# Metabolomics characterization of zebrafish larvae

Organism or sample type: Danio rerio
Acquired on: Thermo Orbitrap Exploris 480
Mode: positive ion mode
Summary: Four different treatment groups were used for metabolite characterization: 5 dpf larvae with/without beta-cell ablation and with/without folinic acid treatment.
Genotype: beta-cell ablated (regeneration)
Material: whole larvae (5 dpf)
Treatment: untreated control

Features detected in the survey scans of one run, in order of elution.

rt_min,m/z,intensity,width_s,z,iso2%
6.41,156.152,2.8e5,3,-,-
6.41,299.105,2.0e5,5,-,-
6.41,504.171,1.4e5,7,1,-
6.41,167.011,1.2e5,10,-,-
6.41,285.083,9.6e4,6,-,-
6.41,246.124,8.2e4,3,-,-
6.41,307.096,7.8e4,7,-,-
6.42,237.123,2.6e5,5,-,-
6.42,429.271,2.4e5,8,1,-
6.42,359.229,1.3e5,10,-,-
6.42,162.046,1.3e5,6,-,-
6.42,227.070,1.1e5,8,-,-
6.43,288.142,9.7e4,6,-,-
6.44,214.163,2.6e5,5,-,-
6.44,302.196,2.4e5,7,-,-
6.44,204.196,1.8e5,3,-,-
6.44,328.134,1.6e5,5,-,-
6.44,260.222,1.2e5,19,-,-
6.44,153.139,1.1e5,3,-,-
6.44,306.152,9.5e4,6,-,-
6.44,775.472,8.5e4,3,-,-
6.44,304.082,8.5e4,5,-,-
6.45,247.094,4.4e5,16,-,-
6.45,136.062,2.6e5,35,-,-
6.45,202.021,1.8e5,9,-,-
6.45,227.064,1.7e5,5,-,-
6.45,337.143,1.7e5,41,-,-
6.45,404.145,1.5e5,5,-,-
6.45,209.103,1.4e5,7,-,-
6.45,247.167,1.2e5,24,-,-
6.45,474.199,1.1e5,6,-,-
6.45,129.066,9.0e4,28,-,-
6.45,206.067,7.7e4,7,-,-
6.47,252.073,5.8e5,6,1,-
6.47,307.044,4.0e5,6,1,-
6.47,300.075,4.0e5,6,1,-
6.47,305.092,1.8e5,6,-,-
6.47,359.125,1.7e5,12,-,-
6.47,312.061,1.4e5,6,-,-
6.47,559.151,1.3e5,5,-,-
6.47,234.062,1.3e5,5,-,-
6.47,159.146,1.1e5,3,-,-
6.48,300.116,1.5e5,7,-,-
6.48,564.168,1.2e5,4,-,-
6.48,542.186,8.4e4,3,-,-
6.49,244.108,7.1e5,4,1,-
6.49,220.087,3.7e5,7,-,-
6.49,187.108,1.7e5,5,-,-
6.49,145.047,1.6e5,7,-,-
6.49,327.141,1.2e5,7,-,-
6.49,273.102,1.1e5,7,-,-
6.49,314.146,9.4e4,6,-,-
6.49,130.050,9.4e4,7,-,-
6.49,234.145,7.8e4,6,-,-
6.50,302.150,7.6e5,16,1,-
6.50,278.093,4.9e5,7,-,-
6.50,198.105,3.8e5,7,-,-
6.50,85.076,2.3e5,4,-,-
6.50,367.144,1.3e5,6,-,-
6.50,298.249,1.1e5,5,-,-
6.50,298.114,9.9e4,7,-,-
6.50,268.089,9.7e4,7,-,-
6.50,172.060,9.3e4,10,-,-
6.50,178.123,8.6e4,19,-,-
6.51,442.120,3.6e5,5,1,-
6.51,447.136,1.6e5,5,-,-
6.51,149.628,1.4e5,5,-,-
6.52,314.161,4.2e5,5,1,-
6.52,425.155,1.4e5,5,-,-
6.52,152.048,1.3e5,5,-,-
6.52,102.128,9.8e4,5,-,-
6.53,420.138,3.1e5,5,1,-
6.53,244.129,1.9e5,8,1,-
6.53,744.219,9.6e4,4,-,-
6.55,177.123,1.2e5,4,-,-
6.55,186.058,1.1e5,32,-,-
6.55,761.456,8.4e4,6,1,-
6.55,170.129,7.7e4,28,-,-
6.56,190.013,6.3e5,8,1,8
6.56,153.054,6.0e5,7,1,-
6.56,162.059,5.9e5,6,-,-
6.56,168.052,5.5e5,6,-,-
6.56,186.112,5.0e5,7,1,-
6.56,219.134,3.0e5,7,1,-
6.56,265.075,2.8e5,8,-,-
6.56,268.129,2.5e5,7,-,-
6.56,246.145,2.5e5,10,-,-
6.56,194.118,2.3e5,21,-,-
6.56,210.110,2.3e5,5,-,-
6.56,197.115,2.2e5,7,-,-
6.56,163.109,1.4e5,7,-,-
6.56,153.041,1.2e5,7,-,-
6.56,210.062,1.2e5,7,-,-
6.56,262.130,1.2e5,10,-,-
6.56,300.181,1.2e5,6,-,-
6.56,175.036,1.0e5,5,-,-
6.56,637.189,8.5e4,4,-,-
6.56,135.030,8.0e4,7,-,-
6.57,387.112,5.2e5,6,1,-
6.57,273.121,2.0e5,7,-,-
